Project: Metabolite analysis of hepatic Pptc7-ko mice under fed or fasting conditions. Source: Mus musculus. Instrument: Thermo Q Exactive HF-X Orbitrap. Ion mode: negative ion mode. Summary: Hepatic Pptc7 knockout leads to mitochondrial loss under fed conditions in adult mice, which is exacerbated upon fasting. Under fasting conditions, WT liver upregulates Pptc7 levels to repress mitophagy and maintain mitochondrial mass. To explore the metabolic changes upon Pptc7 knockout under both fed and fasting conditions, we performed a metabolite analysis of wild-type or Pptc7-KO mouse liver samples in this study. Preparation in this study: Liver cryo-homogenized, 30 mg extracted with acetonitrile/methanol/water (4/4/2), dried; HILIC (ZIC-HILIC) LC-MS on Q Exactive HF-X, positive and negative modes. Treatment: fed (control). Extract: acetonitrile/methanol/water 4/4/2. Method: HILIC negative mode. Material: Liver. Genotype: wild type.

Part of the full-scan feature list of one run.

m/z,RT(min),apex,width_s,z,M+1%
87.0077,2.18,2.0e6,16,-,-
347.1344,2.18,1.0e6,16,-,-
119.9937,2.19,8.8e5,10,-,-
544.2942,2.19,5.6e5,11,-,-
117.9276,2.20,1.7e6,14,-,-
134.8937,2.20,7.0e5,9,-,-
137.0347,2.20,4.9e5,19,-,-
295.8873,2.21,4.9e5,16,-,-
128.0707,2.22,8.5e5,17,-,-
281.0888,2.22,7.1e5,9,-,-
173.1001,2.22,5.8e5,14,-,-
216.0145,2.22,5.5e5,26,-,-
196.0643,2.22,5.0e5,17,-,-
142.9976,2.23,4.1e6,46,-,-
111.0077,2.23,2.4e6,24,-,-
361.2018,2.23,1.6e6,9,1,26
326.0560,2.23,1.3e6,16,-,-
275.9302,2.23,1.1e6,10,-,-
113.0234,2.23,7.8e5,30,-,-
85.0284,2.23,7.7e5,33,-,-
241.0117,2.23,5.5e5,27,-,-
766.5392,2.23,4.1e6,47,-,-
206.0817,2.23,3.1e6,18,1,13
599.3202,2.23,2.3e6,11,1,27
71.0127,2.23,1.5e6,46,-,-
204.0660,2.23,1.5e6,15,1,15
315.1743,2.23,1.4e6,17,-,-
281.2483,2.23,1.3e6,44,1,21
351.2198,2.23,1.3e6,22,1,21
379.2519,2.23,1.1e6,11,-,-
199.1697,2.23,9.4e5,29,-,-
379.2125,2.23,8.8e5,16,-,-
83.0240,2.23,8.5e5,25,-,-
157.1225,2.23,7.5e5,24,-,-
365.2329,2.23,6.7e5,33,-,-
328.9636,2.23,6.4e5,11,-,-
129.0911,2.23,6.2e5,12,-,-
192.0659,2.23,6.0e5,13,-,-
305.0001,2.23,5.7e5,12,-,-
143.1069,2.23,5.7e5,19,-,-
130.0863,2.23,5.3e5,21,-,-
129.0183,2.24,4.3e6,48,-,-
294.8878,2.24,3.9e6,12,-,-
222.0259,2.24,3.3e6,17,1,10
112.9869,2.24,2.8e6,44,-,-
714.5081,2.24,2.2e6,20,1,40
482.0106,2.24,1.9e6,8,1,28
145.0133,2.24,1.6e6,46,-,-
294.9420,2.24,1.4e6,18,-,-
101.0598,2.24,1.3e6,14,-,-
572.8050,2.24,1.3e6,19,-,-
440.1053,2.24,1.2e6,18,-,-
227.0224,2.24,1.2e6,9,-,-
352.8574,2.24,1.2e6,17,1,29
740.5229,2.24,1.2e6,19,1,52
742.5391,2.24,1.1e6,22,1,53
392.8505,2.24,1.1e6,33,-,-
104.0165,2.24,1.0e6,10,-,-
470.8279,2.24,9.1e5,14,-,-
186.1128,2.24,8.7e5,7,-,-
313.8977,2.24,8.1e5,13,-,-
398.1316,2.24,8.0e5,26,-,-
139.0061,2.24,7.1e5,6,-,-
571.2887,2.24,6.7e5,19,-,-
250.9863,2.24,6.4e5,11,-,-
267.1083,2.24,6.3e5,8,-,-
768.5475,2.24,6.3e5,42,-,-
188.9855,2.24,6.3e5,25,-,-
412.8247,2.24,6.2e5,13,-,-
227.2013,2.24,5.9e5,18,-,-
170.0814,2.24,5.2e5,9,-,-
242.1395,2.24,5.2e5,10,-,-
541.9777,2.24,5.0e5,5,-,-
146.9741,2.24,4.8e5,7,-,-
83.0128,2.24,4.8e5,27,-,-
173.0083,2.25,4.2e6,48,1,6
293.9449,2.25,2.1e6,15,1,13
177.0217,2.25,1.1e6,7,-,-
274.8796,2.25,8.7e5,12,-,-
201.1126,2.25,8.6e5,7,-,-
145.0860,2.25,7.1e5,9,-,-
254.9998,2.25,7.0e5,7,-,-
187.0968,2.25,5.7e5,7,-,-
434.8064,2.25,5.0e5,16,-,-
494.8279,2.26,1.6e6,21,1,29
430.8349,2.26,1.4e6,14,1,31
115.0390,2.26,1.0e6,11,-,-
533.1865,2.26,9.3e5,21,-,-
178.0502,2.26,7.0e5,31,-,-
233.1528,2.26,6.3e5,8,-,-
173.0391,2.26,6.3e5,23,-,-
208.0722,2.26,6.0e5,20,-,-
463.9994,2.26,4.8e5,12,-,-
723.4787,2.26,4.8e5,10,-,-
435.8606,2.27,1.6e6,23,-,-
452.8167,2.27,9.0e5,18,-,-
370.9228,2.27,6.0e5,16,-,-
156.9433,2.27,5.1e5,20,-,-
436.8571,2.28,1.1e6,23,-,-
232.6934,2.28,9.7e5,4,-,-
154.8756,2.28,6.8e5,14,-,-
172.8094,2.28,6.5e5,6,-,-
393.9041,2.28,5.1e5,7,-,-
513.8379,2.28,5.0e5,21,-,-
84.9501,2.29,2.9e6,27,-,-
185.0118,2.30,3.6e6,19,-,-
173.9567,2.31,3.7e6,28,-,-
174.9539,2.31,2.7e6,25,-,-
119.9750,2.31,2.6e6,36,-,-
135.9700,2.31,2.6e6,21,-,-
414.8869,2.31,1.5e6,33,-,-
314.8732,2.31,1.3e6,25,-,-
107.0353,2.31,7.1e5,24,-,-
456.8436,2.31,6.6e5,14,-,-
233.9777,2.31,6.6e5,19,-,-
330.9014,2.31,5.8e5,12,-,-
276.9427,2.31,5.3e5,30,-,-
374.8942,2.32,4.7e6,28,1,23
254.9607,2.32,3.0e6,34,-,-
392.9050,2.32,1.9e6,21,-,-
315.9267,2.32,1.4e6,20,-,-
512.8381,2.32,1.4e6,16,-,-
336.9094,2.32,1.3e6,14,-,-
396.9305,2.32,1.2e6,17,-,-
515.0300,2.32,1.1e6,6,1,31
316.9237,2.32,8.6e5,17,-,-
516.8099,2.32,8.0e5,14,-,-
148.9056,2.32,7.8e5,21,-,-
534.8194,2.32,6.0e5,16,-,-
573.8047,2.32,5.5e5,19,-,-
134.1456,2.32,5.5e5,13,-,-
133.9456,2.33,7.2e5,10,-,-
594.7881,2.33,7.0e5,25,1,57
155.9460,2.33,6.9e5,20,-,-
309.0950,2.35,2.7e6,23,-,-
332.8837,2.35,1.3e6,25,-,-
122.9747,2.36,3.2e6,14,-,-
146.9075,2.36,1.8e6,100,-,-
111.0077,2.36,1.7e6,11,-,-
97.0033,2.36,1.2e6,10,-,-
183.0152,2.36,8.5e5,10,-,-
174.9609,2.36,5.4e5,22,-,-
140.0092,2.37,3.3e6,12,-,-
254.9063,2.37,9.3e5,54,-,-
178.0713,2.38,1.3e6,20,-,-
172.0355,2.38,8.3e5,9,-,-
116.9334,2.38,2.7e6,12,-,-
474.8532,2.38,1.2e6,39,-,-
135.0433,2.38,1.1e6,24,-,-
229.0353,2.38,4.9e5,19,-,-
180.0328,2.39,3.3e6,21,-,-
517.2842,2.39,2.6e6,22,-,-
513.5283,2.39,1.8e6,10,1,32
514.0715,2.39,6.8e5,22,-,-
522.3294,2.39,6.3e5,25,-,-
336.9635,2.39,5.5e5,13,-,-
515.0552,2.39,5.3e5,12,-,-
396.8758,2.39,5.3e5,30,-,-
112.0142,2.40,8.2e5,12,-,-
135.0653,2.40,5.4e5,22,-,-
183.0058,2.41,5.1e5,12,-,-
142.0137,2.42,1.5e6,34,-,-
226.1443,2.42,6.2e5,11,-,-
196.0901,2.43,1.5e6,20,-,-
167.9786,2.43,6.1e5,14,-,-
149.9438,2.43,5.9e5,111,-,-
267.0928,2.44,8.7e5,21,-,-
210.0249,2.44,7.9e5,12,-,-
94.9796,2.44,2.3e6,6,-,-
198.0612,2.44,7.7e5,16,-,-
84.9501,2.47,2.6e6,3,-,-
330.0889,2.47,1.0e6,12,-,-
194.9879,2.47,5.0e5,44,-,-
116.0244,2.51,1.7e6,70,-,-
171.0421,2.52,1.7e6,25,-,-
597.2897,2.53,1.4e6,20,1,23
384.1523,2.53,5.0e5,10,-,-
116.9334,2.54,2.6e6,96,-,-
370.0999,2.55,9.4e5,9,-,-
124.0006,2.56,1.9e6,23,-,-
599.2618,2.56,1.2e6,16,-,-
295.0416,2.56,1.1e6,24,-,-
213.0375,2.56,8.1e5,15,-,-
125.8992,2.57,1.3e6,41,-,-
91.0291,2.57,9.0e5,14,-,-
218.9963,2.57,6.7e5,12,-,-
123.9011,2.58,3.1e6,44,-,-
116.9714,2.58,6.8e5,26,-,-
134.8641,2.59,4.8e5,30,-,-
127.8963,2.60,5.0e5,36,-,-
132.8669,2.61,7.7e5,46,-,-
513.5296,2.61,6.6e5,6,-,-
210.9311,2.61,5.9e5,23,-,-
112.9982,2.61,4.8e5,13,-,-
208.9340,2.62,1.6e6,24,-,-
119.9460,2.63,9.9e5,26,-,-
130.9563,2.63,5.9e5,25,-,-
199.0581,2.63,4.9e5,21,-,-
99.0077,2.65,1.8e6,11,-,-
361.2018,2.67,7.8e5,16,1,24
116.0244,2.69,1.6e6,10,-,-
135.9700,2.70,2.3e6,14,-,-
186.1129,2.71,6.9e5,10,-,-
500.2680,2.72,8.5e5,23,-,-
555.2724,2.74,1.3e6,24,1,31
136.0064,2.79,3.3e6,21,-,-
185.0061,2.79,8.3e5,22,-,-
122.0213,2.86,6.4e5,23,-,-
116.9275,2.87,2.0e6,6,-,-
113.0210,2.87,6.6e5,23,-,-
276.9686,2.89,1.4e6,25,-,-
128.0092,2.90,7.1e5,13,-,-
594.2720,2.95,9.7e5,34,-,-
135.9700,2.96,2.1e6,5,-,-
157.0122,2.97,1.5e6,14,-,-
154.8758,2.98,5.0e5,31,-,-
140.9075,2.99,5.8e5,31,-,-
146.8496,2.99,5.3e5,23,-,-
467.2260,2.99,5.3e5,33,-,-
93.0084,3.01,1.2e6,30,-,-
91.0291,3.01,9.7e5,26,-,-
175.0240,3.04,7.2e5,24,-,-
135.9700,3.06,2.2e6,12,-,-
347.0730,3.07,3.7e6,12,1,13
331.1396,3.07,8.4e5,33,-,-
507.2725,3.07,7.6e5,17,1,24
201.1126,3.08,4.9e5,12,-,-
91.0291,3.12,8.6e5,11,-,-
516.2813,3.12,7.4e5,6,-,-
96.0193,3.16,5.4e5,17,-,-
85.0033,3.17,1.7e6,17,-,-
308.9962,3.17,5.2e5,22,-,-
171.0515,3.17,6.7e5,18,-,-
134.9287,3.20,1.2e6,14,-,-
135.1305,3.20,8.3e5,14,-,-
135.0588,3.20,5.0e5,9,-,-
92.0244,3.23,2.4e6,21,-,-
293.0515,3.23,2.1e6,11,1,11
220.0083,3.23,2.0e6,24,-,-
136.0274,3.23,1.3e6,22,-,-
299.0371,3.23,8.4e5,23,-,-
217.0338,3.24,3.0e6,22,-,-
135.9700,3.24,2.1e6,5,-,-
401.0824,3.24,1.3e6,13,1,18
483.0855,3.24,5.7e5,12,-,-
308.0623,3.24,4.8e5,18,-,-
123.9011,3.25,1.4e6,51,-,-
197.9894,3.25,1.1e6,18,-,-
885.5498,3.25,7.6e5,70,-,-
116.9275,3.27,3.3e6,109,-,-
279.0387,3.27,2.0e6,30,1,13
134.0462,3.28,1.8e6,38,-,-
140.0344,3.33,7.2e5,19,-,-
111.0190,3.34,2.3e6,28,-,-
82.0288,3.34,8.1e5,25,-,-
245.0664,3.34,7.0e5,20,-,-
110.0237,3.36,3.2e6,21,-,-
152.0344,3.36,7.8e5,23,-,-
303.0832,3.36,4.5e6,20,1,12
381.0061,3.36,4.1e6,13,1,15
200.0558,3.36,1.3e6,20,-,-
281.0358,3.36,6.6e5,29,-,-
407.0681,3.36,6.0e5,13,-,-
458.9834,3.36,5.0e5,13,-,-
168.0328,3.37,4.4e6,19,1,6
331.0781,3.37,2.7e6,13,1,14
487.1315,3.37,1.6e6,11,1,23
303.0287,3.37,7.3e5,17,-,-
509.1135,3.37,7.0e5,9,-,-
208.0278,3.37,6.2e5,29,-,-
242.8167,3.37,5.8e5,15,-,-
328.0396,3.37,5.1e5,15,-,-
347.0470,3.37,5.1e5,17,-,-
333.0937,3.38,8.4e5,19,-,-
245.0774,3.40,1.7e6,17,1,12
264.0003,3.40,1.3e6,15,1,11
253.0925,3.40,6.4e5,11,-,-
88.0110,3.44,9.0e5,30,-,-
91.0291,3.46,8.8e5,11,-,-
93.0084,3.49,1.3e6,63,-,-
135.9700,3.50,2.2e6,66,-,-
169.0110,3.51,1.2e6,29,-,-
171.9855,3.51,9.2e5,27,1,15
337.2358,3.52,5.5e5,191,1,23
149.0446,3.56,6.2e5,21,-,-
313.9307,3.57,8.6e5,27,-,-
168.0151,3.57,8.0e5,11,-,-
164.0569,3.57,7.4e5,22,-,-
255.0884,3.57,6.2e5,11,-,-
534.8200,3.57,5.5e5,59,-,-
260.9736,3.57,5.1e5,26,-,-
115.0390,3.59,2.3e6,33,1,7
112.0506,3.59,1.7e6,20,-,-
124.0006,3.61,1.9e6,59,-,-
85.0033,3.61,1.7e6,37,-,-
116.0244,3.61,1.6e6,56,-,-
209.0661,3.61,5.9e5,22,-,-
222.0259,3.65,1.0e6,41,-,-
244.8968,3.68,9.4e5,36,-,-
129.0183,3.71,1.1e6,45,-,-
142.9811,3.71,6.1e5,15,-,-
215.0227,3.72,5.4e5,22,-,-
124.0006,3.75,1.9e6,36,-,-
140.9075,3.75,6.8e5,14,-,-
146.8495,3.75,5.6e5,10,-,-
154.8758,3.75,5.4e5,15,-,-
116.0244,3.76,1.5e6,4,-,-
91.0291,3.82,8.7e5,2,-,-
151.0601,3.86,6.9e5,7,-,-
214.0213,3.87,3.2e6,27,-,-
151.1438,3.87,1.6e6,5,-,-
152.0225,3.88,2.1e6,26,-,-
129.0183,3.88,1.4e6,10,-,-
332.0733,3.88,5.2e5,28,-,-
108.0193,3.90,1.6e6,26,-,-
99.0077,3.92,1.3e6,3,-,-
137.0347,3.92,1.2e6,31,-,-
117.0448,3.93,2.2e6,13,-,-
210.1031,3.93,2.0e6,13,-,-
134.0463,3.93,1.3e6,6,-,-
117.0547,3.93,1.1e6,26,-,-
91.0291,3.93,8.1e5,9,-,-
270.1247,3.97,5.1e5,14,-,-
116.0244,3.98,1.6e6,7,-,-
85.0033,3.99,1.7e6,20,-,-
111.0077,4.00,1.1e6,19,-,-
131.0703,4.01,6.1e5,51,-,-
150.9931,4.03,5.9e5,8,-,-
134.0462,4.05,1.2e6,25,-,-
407.2801,4.05,1.1e6,16,-,-
151.0607,4.06,6.1e5,6,-,-
303.0594,4.09,5.1e5,21,-,-
111.0077,4.11,1.5e6,7,-,-
87.0077,4.13,1.8e6,6,-,-
116.9334,4.14,1.7e6,32,-,-
116.0244,4.15,1.4e6,6,-,-
516.2810,4.15,1.3e6,3,-,-
123.9011,4.19,1.1e6,34,-,-
91.0291,4.19,8.6e5,3,-,-
87.0077,4.27,1.6e6,8,-,-
104.0423,4.27,1.1e6,16,-,-
206.0817,4.30,9.5e5,57,1,11
93.0084,4.32,1.2e6,31,-,-
124.0006,4.33,1.7e6,14,-,-
85.0033,4.33,1.7e6,13,-,-
138.0551,4.35,1.4e6,50,-,-
599.2618,4.36,4.8e5,32,-,-
135.9700,4.45,2.1e6,9,-,-
85.0033,4.45,1.8e6,22,-,-
116.0244,4.45,1.5e6,24,-,-
228.0093,4.45,1.5e6,36,-,-
134.0462,4.45,1.2e6,12,-,-
91.0291,4.45,8.5e5,4,-,-
101.0234,4.46,1.1e6,90,-,-
411.1930,4.46,6.3e5,53,-,-
208.0279,4.48,5.7e5,27,-,-
121.0284,4.52,7.9e5,66,-,-
188.0169,4.53,2.1e6,63,-,-
277.0049,4.53,9.3e5,57,-,-
517.2838,4.53,7.0e5,70,1,24
594.7875,4.54,5.2e5,43,-,-
131.0340,4.54,7.7e5,51,-,-
87.0441,4.56,8.2e5,51,-,-
120.9954,4.57,5.6e5,50,-,-
165.0185,4.58,1.7e6,55,-,-
185.0424,4.63,2.1e6,64,1,9
91.0291,4.63,8.8e5,4,-,-
116.0243,4.64,1.4e6,2,-,-
199.0272,4.64,5.2e5,58,-,-
135.9700,4.66,1.9e6,11,-,-
91.0291,4.66,9.0e5,13,-,-
102.9713,4.67,8.2e5,18,-,-
104.0423,4.68,2.0e6,60,-,-
93.0084,4.69,1.2e6,57,-,-
85.9985,4.69,8.5e5,307,-,-
116.9275,4.75,2.5e6,7,-,-
116.9334,4.77,1.4e6,6,-,-
222.7642,4.79,7.6e5,26,-,-
224.7622,4.79,6.3e5,26,-,-
169.8487,4.80,1.6e6,33,-,-
165.8936,4.81,1.3e6,20,-,-
94.0288,4.81,5.2e5,65,-,-
254.9330,4.82,3.2e6,21,-,-
271.9491,4.82,8.8e5,20,-,-
171.8468,4.82,5.0e5,30,-,-
163.8956,4.85,1.2e6,23,-,-
135.9700,4.86,2.0e6,5,-,-
233.0298,4.86,3.9e6,63,1,10
252.9350,4.86,2.9e6,22,-,-
116.9334,4.86,1.5e6,9,-,-
112.9869,4.87,4.7e6,69,1,5
116.9275,4.87,2.5e6,5,-,-
295.0667,4.87,2.1e6,49,1,15
167.8507,4.87,1.2e6,32,-,-
83.0128,4.87,1.0e6,65,-,-
144.0009,4.87,9.2e5,54,-,-
124.9870,4.88,4.8e5,53,-,-
181.0110,4.90,6.7e5,52,-,-
71.0127,4.91,3.3e6,66,-,-
277.0562,4.91,1.0e6,52,-,-
